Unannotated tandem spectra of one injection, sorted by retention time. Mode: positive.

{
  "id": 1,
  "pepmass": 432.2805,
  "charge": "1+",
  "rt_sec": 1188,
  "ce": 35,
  "peak_list": [[386.207,4],[414.684,16],[415.295,100],[416.233,16]]
}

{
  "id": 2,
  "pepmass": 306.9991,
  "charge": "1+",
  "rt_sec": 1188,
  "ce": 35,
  "peak_list": [[265.863,100]]
}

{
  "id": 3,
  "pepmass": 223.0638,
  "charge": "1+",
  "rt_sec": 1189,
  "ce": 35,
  "peak_list": [[207.092,100],[209.137,12]]
}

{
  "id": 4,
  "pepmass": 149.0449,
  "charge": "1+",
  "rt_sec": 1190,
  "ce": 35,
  "peak_list": [[121.111,5],[133.031,100]]
}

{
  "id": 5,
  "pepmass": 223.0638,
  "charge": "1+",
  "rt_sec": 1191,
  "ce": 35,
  "peak_list": [[207.039,100],[209.128,12]]
}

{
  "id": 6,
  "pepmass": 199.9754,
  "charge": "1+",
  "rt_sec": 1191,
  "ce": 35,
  "peak_list": [[158.949,100],[176.858,3]]
}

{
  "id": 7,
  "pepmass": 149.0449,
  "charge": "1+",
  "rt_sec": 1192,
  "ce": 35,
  "peak_list": [[133.040,100]]
}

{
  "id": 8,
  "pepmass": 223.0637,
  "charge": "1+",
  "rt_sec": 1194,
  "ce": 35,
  "peak_list": [[205.157,3],[207.066,100],[209.041,13]]
}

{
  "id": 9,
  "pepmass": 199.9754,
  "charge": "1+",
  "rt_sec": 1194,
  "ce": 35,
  "peak_list": [[158.950,100]]
}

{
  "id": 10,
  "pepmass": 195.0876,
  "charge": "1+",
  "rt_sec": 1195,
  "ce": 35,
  "peak_list": [[134.155,4],[138.104,32],[139.166,92],[151.079,4],[152.116,4],[154.986,100],[173.071,4],[177.999,5],[179.097,4]]
}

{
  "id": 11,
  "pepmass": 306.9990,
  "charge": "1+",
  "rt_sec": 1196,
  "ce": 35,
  "peak_list": [[265.881,100],[267.009,13],[289.042,4]]
}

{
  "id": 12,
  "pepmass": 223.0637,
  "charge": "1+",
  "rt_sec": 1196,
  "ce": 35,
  "peak_list": [[207.046,100],[209.125,10]]
}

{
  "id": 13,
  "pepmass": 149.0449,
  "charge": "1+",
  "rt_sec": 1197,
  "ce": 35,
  "peak_list": [[121.136,4],[133.027,100]]
}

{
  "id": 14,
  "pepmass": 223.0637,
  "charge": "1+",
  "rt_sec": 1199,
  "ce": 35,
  "peak_list": [[205.262,3],[207.051,100],[209.146,11]]
}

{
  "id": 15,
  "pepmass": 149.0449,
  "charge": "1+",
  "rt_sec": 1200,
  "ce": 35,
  "peak_list": [[121.044,3],[133.016,100]]
}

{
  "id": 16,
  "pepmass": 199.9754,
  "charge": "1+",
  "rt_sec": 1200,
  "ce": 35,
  "peak_list": [[74.103,6],[158.974,100]]
}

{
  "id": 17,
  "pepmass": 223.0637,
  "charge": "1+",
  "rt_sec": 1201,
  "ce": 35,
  "peak_list": [[207.032,100],[209.137,11]]
}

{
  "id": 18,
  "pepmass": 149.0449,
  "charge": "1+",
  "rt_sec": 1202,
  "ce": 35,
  "peak_list": [[133.082,100]]
}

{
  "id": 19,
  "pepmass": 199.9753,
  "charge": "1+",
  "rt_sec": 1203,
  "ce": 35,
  "peak_list": [[74.106,8],[158.999,100],[176.858,3]]
}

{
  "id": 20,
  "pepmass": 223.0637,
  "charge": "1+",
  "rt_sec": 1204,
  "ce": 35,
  "peak_list": [[207.105,100],[209.066,11]]
}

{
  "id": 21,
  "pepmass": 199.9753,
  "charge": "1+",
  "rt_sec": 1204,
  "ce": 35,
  "peak_list": [[74.065,8],[159.002,100]]
}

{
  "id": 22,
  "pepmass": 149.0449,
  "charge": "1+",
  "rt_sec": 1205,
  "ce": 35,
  "peak_list": [[133.038,100]]
}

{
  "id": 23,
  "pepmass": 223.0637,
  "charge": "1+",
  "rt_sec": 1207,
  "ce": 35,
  "peak_list": [[207.080,100],[209.033,10]]
}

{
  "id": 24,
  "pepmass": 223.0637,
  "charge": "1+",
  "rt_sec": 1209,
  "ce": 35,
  "peak_list": [[205.163,3],[207.100,100],[209.101,11]]
}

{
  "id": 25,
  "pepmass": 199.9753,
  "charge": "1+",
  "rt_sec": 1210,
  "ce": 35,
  "peak_list": [[74.088,8],[158.987,100]]
}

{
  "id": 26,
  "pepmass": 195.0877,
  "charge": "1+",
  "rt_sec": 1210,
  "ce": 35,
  "peak_list": [[134.152,4],[138.037,36],[139.091,100],[152.195,4],[155.053,98],[159.842,3],[178.097,5]]
}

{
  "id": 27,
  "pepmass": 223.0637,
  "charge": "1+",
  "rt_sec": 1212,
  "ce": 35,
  "peak_list": [[207.047,100],[209.076,12]]
}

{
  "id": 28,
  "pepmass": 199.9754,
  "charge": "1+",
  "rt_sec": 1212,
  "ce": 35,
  "peak_list": [[158.955,100]]
}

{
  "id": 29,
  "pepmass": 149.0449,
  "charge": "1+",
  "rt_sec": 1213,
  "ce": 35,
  "peak_list": [[121.146,5],[133.000,100]]
}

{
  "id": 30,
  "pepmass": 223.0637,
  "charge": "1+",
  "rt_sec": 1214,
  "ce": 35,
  "peak_list": [[207.109,100],[209.048,11]]
}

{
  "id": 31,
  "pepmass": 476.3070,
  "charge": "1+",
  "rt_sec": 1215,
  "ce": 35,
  "peak_list": [[459.243,100]]
}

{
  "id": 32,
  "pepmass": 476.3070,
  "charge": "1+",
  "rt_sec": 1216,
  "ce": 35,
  "peak_list": [[459.228,100],[460.238,18]]
}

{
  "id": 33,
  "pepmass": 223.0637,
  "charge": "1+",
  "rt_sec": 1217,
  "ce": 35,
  "peak_list": [[207.108,100],[209.048,11]]
}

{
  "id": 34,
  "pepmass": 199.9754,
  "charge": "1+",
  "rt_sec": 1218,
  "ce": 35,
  "peak_list": [[74.095,7],[100.029,3],[158.933,100],[176.873,3]]
}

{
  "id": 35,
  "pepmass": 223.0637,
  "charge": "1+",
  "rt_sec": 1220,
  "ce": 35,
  "peak_list": [[207.022,100],[209.180,10]]
}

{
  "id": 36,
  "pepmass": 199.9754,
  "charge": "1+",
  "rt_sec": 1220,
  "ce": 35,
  "peak_list": [[74.104,6],[158.931,100]]
}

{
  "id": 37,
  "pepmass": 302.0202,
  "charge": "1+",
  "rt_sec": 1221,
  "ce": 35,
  "peak_list": [[246.025,3],[260.290,10],[260.919,100],[278.161,6],[278.886,29]]
}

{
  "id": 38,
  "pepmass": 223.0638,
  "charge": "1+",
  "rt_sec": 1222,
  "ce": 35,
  "peak_list": [[207.035,100],[209.059,11]]
}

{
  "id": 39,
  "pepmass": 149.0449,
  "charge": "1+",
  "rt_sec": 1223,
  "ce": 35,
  "peak_list": [[121.132,3],[133.088,100]]
}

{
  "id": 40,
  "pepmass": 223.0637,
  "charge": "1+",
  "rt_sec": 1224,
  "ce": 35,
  "peak_list": [[183.001,17],[205.169,4],[207.034,100],[208.109,21],[209.125,10]]
}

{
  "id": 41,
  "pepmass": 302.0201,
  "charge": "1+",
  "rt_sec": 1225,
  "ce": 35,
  "peak_list": [[246.085,3],[260.829,100]]
}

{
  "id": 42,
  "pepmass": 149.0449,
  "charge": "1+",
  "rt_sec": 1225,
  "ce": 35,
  "peak_list": [[133.038,100]]
}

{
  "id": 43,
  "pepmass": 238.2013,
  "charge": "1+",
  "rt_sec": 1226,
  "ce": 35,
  "peak_list": [[175.111,4],[193.039,100],[197.023,6],[220.134,14],[221.276,9],[222.048,30],[223.001,5]]
}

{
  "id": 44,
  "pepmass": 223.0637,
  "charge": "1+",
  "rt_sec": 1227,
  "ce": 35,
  "peak_list": [[207.110,100],[209.102,11]]
}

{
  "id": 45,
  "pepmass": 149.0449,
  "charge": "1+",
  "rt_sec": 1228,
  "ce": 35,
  "peak_list": [[121.121,3],[133.007,100]]
}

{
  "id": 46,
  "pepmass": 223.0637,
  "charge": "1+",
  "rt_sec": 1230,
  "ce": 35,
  "peak_list": [[207.072,100],[209.064,10]]
}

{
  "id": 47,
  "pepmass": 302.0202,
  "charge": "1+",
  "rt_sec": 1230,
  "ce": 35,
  "peak_list": [[260.827,100]]
}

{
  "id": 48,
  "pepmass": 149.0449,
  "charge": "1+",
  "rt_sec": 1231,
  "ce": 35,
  "peak_list": [[133.026,100]]
}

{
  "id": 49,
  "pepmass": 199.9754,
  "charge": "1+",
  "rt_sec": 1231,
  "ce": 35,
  "peak_list": [[158.977,100],[176.803,3]]
}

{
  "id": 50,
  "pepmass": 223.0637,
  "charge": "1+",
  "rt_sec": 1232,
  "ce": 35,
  "peak_list": [[205.161,4],[207.117,100],[209.116,13]]
}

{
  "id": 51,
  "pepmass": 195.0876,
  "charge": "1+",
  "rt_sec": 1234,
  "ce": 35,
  "peak_list": [[138.111,32],[139.090,100],[151.103,3],[152.020,6],[154.924,89],[172.952,4],[178.088,6],[179.217,5]]
}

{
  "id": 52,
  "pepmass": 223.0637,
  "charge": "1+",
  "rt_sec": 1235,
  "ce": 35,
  "peak_list": [[207.042,100],[209.138,12]]
}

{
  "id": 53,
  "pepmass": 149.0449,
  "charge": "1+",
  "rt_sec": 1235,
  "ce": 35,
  "peak_list": [[121.126,4],[133.043,100]]
}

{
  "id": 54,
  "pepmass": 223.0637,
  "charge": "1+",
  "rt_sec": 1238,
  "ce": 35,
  "peak_list": [[207.093,100],[209.027,9]]
}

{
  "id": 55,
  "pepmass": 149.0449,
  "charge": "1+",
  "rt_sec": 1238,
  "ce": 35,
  "peak_list": [[121.081,3],[132.998,100]]
}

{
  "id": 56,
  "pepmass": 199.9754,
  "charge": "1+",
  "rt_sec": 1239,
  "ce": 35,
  "peak_list": [[74.087,6],[158.964,100]]
}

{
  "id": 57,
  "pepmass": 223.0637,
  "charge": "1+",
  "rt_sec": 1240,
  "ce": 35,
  "peak_list": [[182.986,21],[205.170,4],[207.046,100],[208.076,20],[209.039,11]]
}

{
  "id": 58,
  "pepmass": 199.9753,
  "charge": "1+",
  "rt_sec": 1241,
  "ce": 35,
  "peak_list": [[158.951,100],[176.788,3]]
}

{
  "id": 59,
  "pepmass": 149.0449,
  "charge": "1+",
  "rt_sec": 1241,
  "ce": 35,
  "peak_list": [[121.090,3],[133.071,100]]
}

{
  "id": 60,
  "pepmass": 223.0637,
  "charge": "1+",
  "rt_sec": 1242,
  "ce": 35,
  "peak_list": [[182.970,19],[195.244,3],[205.138,4],[207.062,100],[208.130,20],[209.072,11]]
}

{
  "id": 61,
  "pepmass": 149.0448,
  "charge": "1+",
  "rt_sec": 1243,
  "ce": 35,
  "peak_list": [[133.111,100]]
}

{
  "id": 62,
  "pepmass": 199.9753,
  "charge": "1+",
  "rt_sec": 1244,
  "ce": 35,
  "peak_list": [[159.062,100],[176.793,4]]
}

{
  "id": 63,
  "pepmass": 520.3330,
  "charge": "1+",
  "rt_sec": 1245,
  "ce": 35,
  "peak_list": [[503.171,100],[504.248,20]]
}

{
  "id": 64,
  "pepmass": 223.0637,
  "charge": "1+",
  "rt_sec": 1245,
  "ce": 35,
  "peak_list": [[207.084,100],[209.118,13]]
}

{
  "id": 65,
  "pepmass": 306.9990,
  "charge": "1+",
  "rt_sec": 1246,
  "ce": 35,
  "peak_list": [[265.998,100]]
}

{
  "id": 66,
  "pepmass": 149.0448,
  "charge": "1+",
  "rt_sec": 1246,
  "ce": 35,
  "peak_list": [[121.213,4],[133.025,100]]
}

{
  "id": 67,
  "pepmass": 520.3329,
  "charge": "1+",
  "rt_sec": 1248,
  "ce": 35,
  "peak_list": [[503.199,100],[504.198,21]]
}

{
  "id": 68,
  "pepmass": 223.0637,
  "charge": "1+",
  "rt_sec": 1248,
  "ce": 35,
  "peak_list": [[207.121,100],[209.000,11]]
}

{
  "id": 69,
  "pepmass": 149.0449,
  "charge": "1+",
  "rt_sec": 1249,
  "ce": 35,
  "peak_list": [[121.156,4],[133.042,100]]
}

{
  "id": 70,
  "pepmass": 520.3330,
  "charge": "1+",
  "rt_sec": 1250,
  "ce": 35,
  "peak_list": [[503.210,100],[504.226,22]]
}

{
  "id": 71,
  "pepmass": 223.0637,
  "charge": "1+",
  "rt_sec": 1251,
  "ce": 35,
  "peak_list": [[207.071,100],[209.128,13]]
}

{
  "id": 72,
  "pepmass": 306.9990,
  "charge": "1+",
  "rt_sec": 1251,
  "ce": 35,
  "peak_list": [[265.882,100],[283.657,7]]
}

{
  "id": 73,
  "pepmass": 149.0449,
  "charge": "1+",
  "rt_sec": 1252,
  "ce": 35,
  "peak_list": [[132.996,100]]
}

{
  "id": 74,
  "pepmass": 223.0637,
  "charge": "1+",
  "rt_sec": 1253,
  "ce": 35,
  "peak_list": [[182.998,19],[205.110,4],[207.056,100],[208.089,20],[209.086,12]]
}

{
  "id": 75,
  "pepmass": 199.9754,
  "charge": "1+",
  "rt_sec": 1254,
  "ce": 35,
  "peak_list": [[74.157,6],[159.001,100]]
}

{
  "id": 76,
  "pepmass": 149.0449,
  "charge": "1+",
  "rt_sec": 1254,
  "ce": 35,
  "peak_list": [[121.210,3],[133.056,100]]
}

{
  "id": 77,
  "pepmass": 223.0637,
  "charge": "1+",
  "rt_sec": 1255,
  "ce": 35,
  "peak_list": [[183.059,15],[205.107,4],[207.042,100],[208.077,21],[209.118,11]]
}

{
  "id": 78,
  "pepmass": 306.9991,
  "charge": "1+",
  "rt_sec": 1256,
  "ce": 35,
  "peak_list": [[265.894,100]]
}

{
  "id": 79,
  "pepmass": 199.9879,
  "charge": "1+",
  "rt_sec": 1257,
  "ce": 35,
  "peak_list": [[74.085,7],[158.993,100]]
}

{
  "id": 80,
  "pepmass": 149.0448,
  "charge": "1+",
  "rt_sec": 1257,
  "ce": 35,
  "peak_list": [[121.136,4],[133.099,100]]
}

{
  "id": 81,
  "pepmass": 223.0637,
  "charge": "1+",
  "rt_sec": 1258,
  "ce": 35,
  "peak_list": [[182.982,17],[195.125,3],[205.175,4],[207.106,100],[208.136,22],[209.132,10]]
}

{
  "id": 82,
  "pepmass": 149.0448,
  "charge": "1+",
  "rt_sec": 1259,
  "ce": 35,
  "peak_list": [[121.111,3],[133.049,100]]
}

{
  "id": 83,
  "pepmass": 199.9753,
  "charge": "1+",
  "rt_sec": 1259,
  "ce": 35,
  "peak_list": [[74.067,6],[159.001,100],[176.865,3]]
}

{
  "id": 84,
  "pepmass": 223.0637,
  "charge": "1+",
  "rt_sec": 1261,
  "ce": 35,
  "peak_list": [[182.945,15],[205.165,3],[207.030,100],[208.086,21],[209.104,11]]
}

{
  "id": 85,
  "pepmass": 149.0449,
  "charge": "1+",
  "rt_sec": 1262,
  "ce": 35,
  "peak_list": [[121.144,4],[133.035,100]]
}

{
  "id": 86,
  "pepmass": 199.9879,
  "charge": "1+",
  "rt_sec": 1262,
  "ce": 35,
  "peak_list": [[158.941,100],[176.821,3]]
}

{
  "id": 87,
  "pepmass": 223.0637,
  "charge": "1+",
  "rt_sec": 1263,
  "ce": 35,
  "peak_list": [[182.964,17],[205.194,3],[207.055,100],[208.158,20],[209.059,9]]
}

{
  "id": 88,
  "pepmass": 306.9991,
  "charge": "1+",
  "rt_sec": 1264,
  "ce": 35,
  "peak_list": [[265.927,100]]
}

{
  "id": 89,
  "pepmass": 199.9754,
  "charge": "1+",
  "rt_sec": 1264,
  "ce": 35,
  "peak_list": [[158.930,100],[176.912,3]]
}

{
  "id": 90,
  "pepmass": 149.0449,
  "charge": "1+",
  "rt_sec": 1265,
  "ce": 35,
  "peak_list": [[121.103,3],[133.072,100]]
}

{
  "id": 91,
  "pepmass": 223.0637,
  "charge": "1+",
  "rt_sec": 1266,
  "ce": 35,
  "peak_list": [[183.034,14],[207.056,100],[208.062,21],[209.087,12]]
}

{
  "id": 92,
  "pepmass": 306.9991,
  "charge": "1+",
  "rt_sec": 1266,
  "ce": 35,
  "peak_list": [[265.919,100]]
}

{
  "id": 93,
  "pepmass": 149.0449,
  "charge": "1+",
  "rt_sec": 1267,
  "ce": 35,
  "peak_list": [[133.041,100]]
}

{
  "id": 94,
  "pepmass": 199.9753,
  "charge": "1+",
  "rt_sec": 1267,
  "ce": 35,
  "peak_list": [[74.104,7],[158.927,100]]
}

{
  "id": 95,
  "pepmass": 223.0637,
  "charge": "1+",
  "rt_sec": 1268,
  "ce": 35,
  "peak_list": [[182.941,16],[205.187,3],[207.109,100],[208.075,19],[209.102,12]]
}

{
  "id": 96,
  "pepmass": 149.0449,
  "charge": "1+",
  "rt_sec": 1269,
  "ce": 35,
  "peak_list": [[133.120,100]]
}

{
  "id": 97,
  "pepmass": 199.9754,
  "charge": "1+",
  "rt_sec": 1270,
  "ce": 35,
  "peak_list": [[74.086,7],[158.980,100]]
}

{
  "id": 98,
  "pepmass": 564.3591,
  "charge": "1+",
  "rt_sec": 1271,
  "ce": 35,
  "peak_list": [[546.669,12],[547.270,100],[548.283,26]]
}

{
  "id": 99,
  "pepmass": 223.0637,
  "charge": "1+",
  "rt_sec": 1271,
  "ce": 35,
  "peak_list": [[207.052,100],[209.008,12]]
}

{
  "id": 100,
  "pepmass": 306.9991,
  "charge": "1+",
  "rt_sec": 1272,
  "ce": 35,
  "peak_list": [[265.873,100]]
}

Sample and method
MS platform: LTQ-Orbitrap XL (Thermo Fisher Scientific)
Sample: blank injection
Dataset: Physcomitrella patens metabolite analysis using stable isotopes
